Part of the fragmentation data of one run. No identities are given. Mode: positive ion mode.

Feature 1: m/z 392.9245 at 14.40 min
```text
149.0088, 982
166.9797, 166
237.1469, 144
260.8454, 171
265.1461, 169
267.1548, 289
268.1522, 999
269.1532, 398
278.8426, 325
279.1025, 148
281.1587, 286
335.2350, 263
373.2950, 195
375.2185, 197
```

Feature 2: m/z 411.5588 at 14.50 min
```text
173.1131, 52
251.1909, 46
259.1949, 45
267.1196, 144
268.0734, 62
269.1441, 161
283.2721, 47
287.0860, 53
291.0954, 45
298.2190, 53
335.2194, 79
392.2365, 47
393.2856, 999
394.2672, 225
```

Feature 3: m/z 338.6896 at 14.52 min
```text
107.1129, 156
135.0736, 140
149.0634, 189
159.0652, 185
173.0278, 172
203.2230, 105
243.1733, 110
254.2008, 188
255.2077, 179
265.1268, 106
268.1921, 130
303.3232, 999
304.2907, 111
321.2805, 986
```

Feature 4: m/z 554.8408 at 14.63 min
```text
282.2516, 58
283.2382, 22
298.3091, 999
299.2670, 223
300.2612, 156
536.4815, 51
537.2466, 29
```

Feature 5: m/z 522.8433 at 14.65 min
```text
270.2494, 518
283.0863, 105
297.1691, 121
298.3313, 999
299.3124, 140
307.1600, 173
379.3027, 132
409.2626, 114
465.3346, 319
476.2397, 103
477.3190, 116
504.2958, 115
505.2882, 200
506.3268, 150
```

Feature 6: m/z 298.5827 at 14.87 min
```text
137.1113, 90
142.0401, 999
186.0215, 540
187.1454, 136
195.1463, 226
201.2087, 221
225.0521, 161
228.9279, 837
267.1157, 772
268.2917, 30
270.0218, 280
281.1786, 130
296.3673, 328
```

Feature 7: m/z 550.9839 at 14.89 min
```text
298.3406, 999
299.3307, 188
300.3502, 31
377.3147, 117
393.1253, 61
419.2740, 39
465.3264, 67
467.1929, 29
489.3291, 66
505.3657, 42
532.3411, 31
533.2112, 110
534.1995, 66
535.3506, 344
```

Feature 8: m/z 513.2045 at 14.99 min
```text
255.1309, 157
256.3039, 73
283.2555, 58
327.2106, 129
345.1300, 41
391.0451, 37
443.2643, 55
457.2429, 33
477.3268, 76
483.3589, 34
493.3980, 33
495.3474, 143
496.3478, 37
511.1890, 999
```

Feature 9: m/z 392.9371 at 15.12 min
```text
149.0205, 290
173.0512, 481
223.1017, 170
227.0899, 117
251.1239, 127
265.1406, 999
266.0780, 550
267.1160, 382
268.1730, 203
295.2453, 116
307.1769, 186
333.2397, 139
348.2540, 120
375.3003, 178
```

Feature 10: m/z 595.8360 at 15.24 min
```text
213.0675, 41
255.1289, 300
256.1012, 29
271.1215, 194
313.1743, 999
314.1248, 119
315.1277, 22
439.3287, 20
537.3699, 41
577.1242, 44
577.2959, 39
```

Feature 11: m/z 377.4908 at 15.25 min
```text
157.1135, 113
183.1193, 131
197.1469, 92
213.1108, 112
227.1315, 88
237.1349, 93
251.1697, 676
252.1536, 108
253.1761, 278
283.2353, 200
293.1707, 999
294.1878, 169
297.2157, 96
307.2346, 260
```

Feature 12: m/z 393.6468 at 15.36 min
```text
134.1251, 347
155.0569, 64
171.0962, 131
173.0923, 999
174.0738, 100
199.1292, 93
213.0671, 240
239.1232, 79
251.1052, 84
267.0967, 135
268.1810, 69
322.2545, 120
323.2407, 139
375.2335, 74
```

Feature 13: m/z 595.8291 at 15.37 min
```text
255.1039, 255
271.1310, 218
313.1569, 999
314.2119, 174
353.2597, 27
377.2865, 42
435.2140, 29
509.2558, 52
526.3958, 35
528.0095, 29
549.3979, 29
577.1746, 63
578.3151, 54
578.5142, 31
```

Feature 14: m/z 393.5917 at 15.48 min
```text
171.1531, 34
199.1394, 77
211.1119, 71
213.1158, 49
227.1120, 31
251.1214, 73
267.1688, 217
268.1551, 999
269.1241, 363
270.1178, 42
291.1062, 35
309.2648, 68
335.2365, 169
375.2629, 58
```

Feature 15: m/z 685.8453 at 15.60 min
```text
230.9592, 374
398.1790, 482
417.3044, 707
433.1161, 361
453.2407, 453
459.1793, 556
515.3813, 613
560.3655, 474
599.1852, 999
599.5901, 399
622.6780, 400
627.4987, 416
649.4670, 666
683.3588, 982
```

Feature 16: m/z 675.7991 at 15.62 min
```text
336.0578, 155
407.3008, 142
419.0331, 319
419.2748, 172
420.1589, 249
447.2384, 143
475.4818, 177
541.3290, 999
542.3608, 266
545.4974, 151
589.7436, 154
638.2913, 156
641.1576, 160
669.3815, 216
```

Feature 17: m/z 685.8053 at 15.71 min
```text
290.0220, 417
354.8967, 284
355.1502, 716
371.0327, 323
387.0532, 456
429.1878, 999
458.9911, 698
533.1821, 516
611.5248, 483
612.3658, 290
617.3740, 475
651.4481, 742
653.3035, 372
667.2393, 507
```

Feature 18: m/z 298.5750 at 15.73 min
```text
109.1133, 112
151.9277, 202
167.1881, 748
219.1154, 482
240.2408, 306
243.2067, 220
250.9908, 431
251.1833, 297
253.0803, 70
254.1163, 660
254.9906, 999
268.0724, 48
268.3350, 722
296.2715, 463
```

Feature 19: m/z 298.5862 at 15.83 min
```text
111.1345, 48
162.1775, 142
174.9906, 504
252.8657, 316
253.2206, 97
253.9900, 112
254.3090, 123
268.2679, 999
270.2712, 294
281.2406, 242
282.1465, 191
```

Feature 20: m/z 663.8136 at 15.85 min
```text
336.1601, 44
489.4224, 30
490.3426, 34
495.2726, 228
496.2537, 160
497.2220, 28
543.3699, 94
544.3862, 34
551.3020, 827
552.2324, 365
607.3444, 999
608.3090, 304
659.3743, 34
661.4191, 61
```

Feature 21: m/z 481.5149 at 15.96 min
```text
325.1910, 121
326.2432, 20
355.1966, 999
356.1742, 210
453.2286, 32
```

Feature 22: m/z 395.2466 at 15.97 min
```text
215.1396, 104
229.0632, 101
241.1216, 82
251.1328, 116
253.1568, 90
268.1349, 139
269.1762, 999
270.1741, 219
271.2089, 108
293.1767, 94
311.1862, 260
325.1765, 91
337.2700, 108
377.2828, 214
```

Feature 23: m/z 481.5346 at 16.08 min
```text
226.9872, 24
239.1192, 25
283.0967, 88
325.1831, 111
355.2208, 999
356.2059, 262
357.1420, 31
399.1827, 33
444.2194, 30
453.3015, 46
454.3723, 26
462.2322, 54
463.3485, 60
465.2798, 129
```

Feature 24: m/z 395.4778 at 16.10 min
```text
173.0657, 72
177.1280, 97
229.1420, 159
251.1061, 82
269.1301, 999
270.1310, 220
271.1748, 177
283.1432, 73
293.2382, 118
311.2121, 343
325.2035, 177
337.3088, 139
377.2725, 303
378.2921, 111
```

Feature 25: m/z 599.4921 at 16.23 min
```text
255.1159, 239
271.1522, 223
313.2062, 926
429.3478, 362
430.3365, 443
433.3876, 225
443.3689, 999
444.4099, 385
552.2073, 271
555.1735, 276
581.3630, 227
583.3039, 291
595.3209, 229
597.4149, 924
```

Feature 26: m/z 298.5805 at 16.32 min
```text
112.1161, 826
123.1156, 999
131.0841, 263
158.1719, 23
199.2085, 140
210.8964, 275
253.0224, 223
268.2095, 413
280.1155, 385
```

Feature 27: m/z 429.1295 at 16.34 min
```text
256.2013, 82
261.0449, 152
301.0459, 119
309.2867, 480
310.2497, 171
311.2870, 999
314.9654, 107
324.2732, 82
371.2722, 291
392.1694, 96
409.2561, 179
410.3920, 153
411.2834, 100
412.3224, 131
```

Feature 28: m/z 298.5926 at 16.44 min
```text
151.0524, 132
202.8338, 317
207.9282, 413
219.8665, 999
242.1787, 236
252.7404, 393
254.9792, 35
264.1469, 704
268.2097, 575
270.3344, 732
275.8972, 281
280.2404, 457
```

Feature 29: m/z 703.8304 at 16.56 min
```text
256.9563, 108
263.0629, 94
264.1492, 92
385.1471, 37
419.1497, 691
420.2347, 100
535.7120, 41
569.3284, 999
570.2876, 265
635.3195, 57
641.0738, 56
643.2407, 43
656.7407, 37
701.3256, 100
```

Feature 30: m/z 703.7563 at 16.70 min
```text
223.0218, 169
389.8968, 114
419.1396, 452
420.1480, 121
445.1443, 142
460.2096, 205
535.7245, 129
567.6287, 134
569.3286, 999
570.3370, 322
602.6913, 140
638.3355, 123
686.4342, 120
701.3944, 174
```

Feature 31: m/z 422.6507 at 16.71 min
```text
134.0994, 340
147.9973, 56
195.0612, 58
239.1773, 36
296.2159, 61
321.0956, 89
322.2465, 119
336.2581, 999
337.2554, 395
350.2117, 61
351.2600, 61
364.2667, 37
377.2588, 97
405.3587, 38
```

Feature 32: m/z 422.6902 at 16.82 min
```text
120.0603, 28
134.1193, 199
148.0959, 89
296.2719, 44
322.2194, 106
323.2609, 28
336.2530, 999
337.2654, 321
338.2330, 45
350.2361, 95
351.2454, 68
352.2948, 35
364.3152, 39
377.3027, 65
```

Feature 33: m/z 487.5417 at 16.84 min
```text
264.1500, 450
305.1377, 999
315.1346, 445
329.1259, 209
345.2348, 208
389.1629, 195
412.2987, 221
429.3811, 559
430.3458, 225
441.1918, 205
445.3128, 228
469.2372, 272
470.1588, 425
471.2731, 373
```

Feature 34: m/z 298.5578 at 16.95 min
```text
113.1056, 288
196.9272, 171
231.1155, 298
237.1784, 576
238.0417, 97
254.7430, 887
255.2102, 999
256.0530, 365
263.0842, 353
267.0842, 395
268.1780, 790
278.9895, 308
279.9029, 415
280.0542, 229
```

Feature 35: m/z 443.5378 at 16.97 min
```text
256.2101, 279
261.0474, 999
271.1993, 268
275.7517, 383
306.8031, 266
367.3383, 310
382.1667, 373
384.2838, 280
385.3175, 735
399.2086, 593
424.1945, 321
425.3615, 653
426.2039, 312
427.2708, 437
```

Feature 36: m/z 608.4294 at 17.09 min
```text
351.1434, 50
355.0189, 93
463.3337, 68
467.3440, 999
468.3232, 241
469.3369, 43
545.2338, 66
580.2438, 204
589.2914, 48
590.5793, 46
591.3030, 48
603.3369, 46
605.3195, 105
606.4370, 153
```

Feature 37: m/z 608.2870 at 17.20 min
```text
354.9653, 95
439.7207, 108
467.3781, 999
468.2758, 249
494.4016, 91
563.3538, 125
571.3568, 92
580.3815, 291
581.4077, 141
588.5109, 89
589.4903, 155
590.4808, 117
592.4742, 90
606.3186, 451
```

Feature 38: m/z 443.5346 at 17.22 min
```text
247.1709, 255
261.0664, 999
300.0872, 187
306.8001, 391
357.1407, 475
359.1217, 340
371.1883, 184
372.2023, 261
385.3373, 732
397.1809, 387
399.2850, 270
424.2525, 262
427.1458, 356
441.3457, 236
```

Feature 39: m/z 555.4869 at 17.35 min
```text
176.9455, 194
283.1692, 449
327.1816, 221
371.1439, 999
509.3412, 296
511.1926, 339
512.2418, 235
536.3677, 404
537.1930, 194
537.4771, 211
538.2731, 516
538.5317, 277
539.4364, 788
553.2606, 232
```

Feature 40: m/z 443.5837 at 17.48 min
```text
226.8056, 487
241.0250, 387
261.1071, 903
306.8284, 999
308.8011, 468
311.2360, 575
357.0600, 922
367.3466, 403
385.2289, 514
386.3001, 446
397.1535, 461
399.1737, 597
425.1815, 697
427.1869, 575
```

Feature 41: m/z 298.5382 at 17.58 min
```text
187.0483, 59
189.0533, 536
214.1782, 999
237.0519, 109
243.7403, 159
250.9904, 196
252.7728, 996
253.2393, 907
264.1468, 199
268.2214, 805
270.2697, 430
```

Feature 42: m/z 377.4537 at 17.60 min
```text
183.0772, 125
185.1375, 90
195.0924, 90
223.1177, 96
227.1647, 125
237.0898, 98
251.1690, 374
253.1659, 379
269.2524, 97
283.2120, 180
293.1826, 999
294.1503, 196
297.1958, 129
307.2239, 285
```

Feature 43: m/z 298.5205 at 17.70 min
```text
123.1144, 117
157.1468, 140
159.0841, 156
179.0843, 387
191.1781, 287
204.2093, 208
210.7521, 170
252.0530, 295
252.8289, 999
255.0833, 148
268.2796, 284
269.2092, 192
279.0217, 172
279.2469, 183
```

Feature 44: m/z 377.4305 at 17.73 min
```text
157.0833, 140
171.1440, 135
183.1359, 241
185.1236, 111
195.0590, 272
197.1461, 173
251.1163, 516
253.1125, 140
269.2198, 191
283.1862, 307
293.1557, 999
297.2512, 230
307.2288, 204
335.1870, 140
```

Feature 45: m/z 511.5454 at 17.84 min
```text
226.9838, 303
259.0189, 287
283.0870, 378
327.1147, 707
377.4027, 443
431.2738, 520
465.3265, 300
467.1215, 320
469.4059, 351
470.0174, 321
471.1557, 229
488.0399, 346
493.3504, 703
495.3190, 999
```

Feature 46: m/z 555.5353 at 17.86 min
```text
270.2454, 258
283.1141, 287
371.1759, 662
372.1730, 285
508.4585, 210
509.2889, 237
511.2300, 550
513.2617, 434
532.1030, 223
536.6147, 999
537.2998, 693
537.4912, 256
538.4828, 608
539.3218, 752
```

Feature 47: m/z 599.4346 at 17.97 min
```text
394.2429, 161
395.2414, 81
537.3821, 115
545.3662, 83
549.0218, 88
555.2172, 164
570.4041, 112
571.3911, 102
580.4587, 999
581.5237, 332
582.4492, 95
583.2787, 97
583.5503, 81
588.7946, 91
```

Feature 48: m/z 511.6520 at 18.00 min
```text
283.1287, 461
327.1943, 400
371.1883, 356
430.1334, 278
431.2829, 561
433.2007, 448
467.1180, 285
468.0898, 227
469.0356, 310
469.2312, 208
492.2012, 244
493.1221, 365
495.0274, 274
495.3721, 999
```

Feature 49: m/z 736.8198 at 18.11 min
```text
269.0504, 272
277.1484, 98
393.2840, 100
480.2591, 999
481.2917, 424
538.4619, 267
539.5022, 137
556.5073, 331
574.4912, 132
701.5089, 122
716.4576, 162
717.7246, 104
718.4947, 223
719.4625, 300
```

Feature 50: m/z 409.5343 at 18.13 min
```text
123.0772, 156
161.0529, 111
197.0880, 143
215.1308, 149
223.0458, 108
239.1951, 132
253.1318, 374
254.0425, 119
284.1271, 158
286.1743, 137
321.2161, 152
377.2987, 999
378.3308, 256
391.1274, 193
```

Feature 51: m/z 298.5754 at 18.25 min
```text
129.9842, 396
138.9634, 429
186.1226, 336
199.9093, 795
235.1156, 801
253.8656, 410
256.2736, 524
263.0620, 426
269.9595, 365
278.8657, 312
279.1429, 999
280.0524, 323
280.9279, 418
282.1706, 637
```

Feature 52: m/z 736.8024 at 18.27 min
```text
269.1121, 127
480.2957, 999
481.2833, 249
538.4906, 527
555.4677, 158
556.5176, 151
557.4319, 135
558.4420, 194
677.4747, 107
689.4664, 201
690.7910, 123
718.4957, 253
719.4636, 213
731.1733, 165
```

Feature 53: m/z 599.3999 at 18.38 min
```text
316.6785, 359
394.2483, 285
518.3014, 340
522.8541, 361
540.6895, 285
558.1835, 454
561.7640, 455
563.3658, 244
578.2106, 340
579.0864, 261
580.5618, 999
581.1207, 278
583.8962, 435
590.8990, 372
```

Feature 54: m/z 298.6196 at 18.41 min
```text
121.1143, 406
122.9904, 616
147.0532, 586
199.0532, 310
199.9743, 668
221.0843, 515
240.0670, 552
252.0101, 529
254.9993, 564
255.8343, 417
263.1156, 385
280.0587, 461
286.8663, 999
287.8695, 692
```

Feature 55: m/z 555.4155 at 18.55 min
```text
333.1981, 461
455.2305, 961
495.0271, 714
497.0356, 594
508.7545, 498
509.8559, 558
511.2956, 999
512.0859, 856
514.1150, 549
531.7548, 667
536.1284, 451
537.1390, 528
539.2754, 728
547.3347, 600
```

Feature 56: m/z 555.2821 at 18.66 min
```text
361.9352, 460
455.2820, 809
466.7100, 620
493.2508, 588
494.2290, 423
509.1653, 451
509.7032, 742
510.3345, 759
511.1909, 999
512.2599, 437
522.0950, 537
531.8378, 567
534.7557, 407
540.1797, 463
```

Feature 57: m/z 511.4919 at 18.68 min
```text
361.8669, 716
399.3360, 497
444.9589, 770
464.0812, 503
465.7701, 999
467.1369, 762
470.0370, 479
487.4556, 688
488.7611, 571
493.2173, 795
495.0612, 728
501.2131, 573
503.5053, 591
505.5955, 558
```

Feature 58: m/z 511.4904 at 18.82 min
```text
436.2744, 846
444.9976, 614
467.0142, 573
471.0486, 843
480.9920, 616
482.7453, 624
484.5922, 797
491.2463, 753
492.3901, 768
492.7746, 567
493.8943, 691
495.3291, 999
504.9319, 579
509.6948, 794
```

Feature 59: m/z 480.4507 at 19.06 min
```text
334.1118, 57
378.1165, 70
398.2025, 62
416.2394, 75
419.2761, 48
426.1825, 83
427.2047, 67
435.1189, 42
444.2226, 521
445.1837, 112
461.3910, 72
462.1952, 999
463.2042, 283
464.2257, 71
```

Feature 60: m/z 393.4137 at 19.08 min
```text
173.0414, 131
191.1459, 100
199.0421, 185
227.0922, 111
251.1252, 188
267.1542, 403
268.1227, 999
269.0851, 423
311.2803, 108
323.2195, 93
335.2528, 442
375.2762, 314
376.1998, 223
377.3361, 109
```

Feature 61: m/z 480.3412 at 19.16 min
```text
226.0321, 40
240.1354, 74
281.0843, 32
398.1518, 78
399.1284, 75
426.1874, 116
427.1286, 56
433.1465, 28
444.2603, 451
445.2100, 189
461.8670, 51
462.2190, 999
463.2727, 278
464.0575, 36
```

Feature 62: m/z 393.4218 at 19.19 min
```text
121.0358, 90
172.0995, 83
199.1371, 98
201.2203, 90
267.1308, 167
268.1086, 999
269.1003, 175
283.1316, 76
350.1471, 82
370.8699, 87
374.1785, 78
375.2233, 125
376.3244, 83
377.2662, 165
```

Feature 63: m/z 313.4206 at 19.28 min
```text
109.1447, 735
123.1580, 395
136.9905, 562
139.1178, 596
188.0533, 526
199.9426, 445
238.8972, 743
239.1691, 363
253.0234, 585
257.1062, 587
263.1156, 392
269.1780, 622
270.2094, 535
271.1470, 999
```

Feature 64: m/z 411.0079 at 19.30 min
```text
194.0828, 262
251.1766, 244
253.0217, 313
257.0218, 274
269.0851, 464
283.2042, 267
284.1536, 260
296.1146, 502
326.1324, 417
366.0742, 247
392.2719, 299
393.2980, 999
394.1383, 533
394.4136, 361
```

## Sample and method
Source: Fungi
Acquired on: amaZon X
Preparation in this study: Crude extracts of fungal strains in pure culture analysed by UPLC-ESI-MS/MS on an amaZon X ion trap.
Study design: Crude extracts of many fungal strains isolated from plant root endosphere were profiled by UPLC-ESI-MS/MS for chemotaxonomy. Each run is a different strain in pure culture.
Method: UPLC-ESI-MS/MS, amaZon X
Material: crude extract of pure fungal culture
Setting: root endosphere isolate
Dataset: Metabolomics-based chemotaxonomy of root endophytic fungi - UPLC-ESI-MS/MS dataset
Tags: Endophytes, Fungi
MassIVE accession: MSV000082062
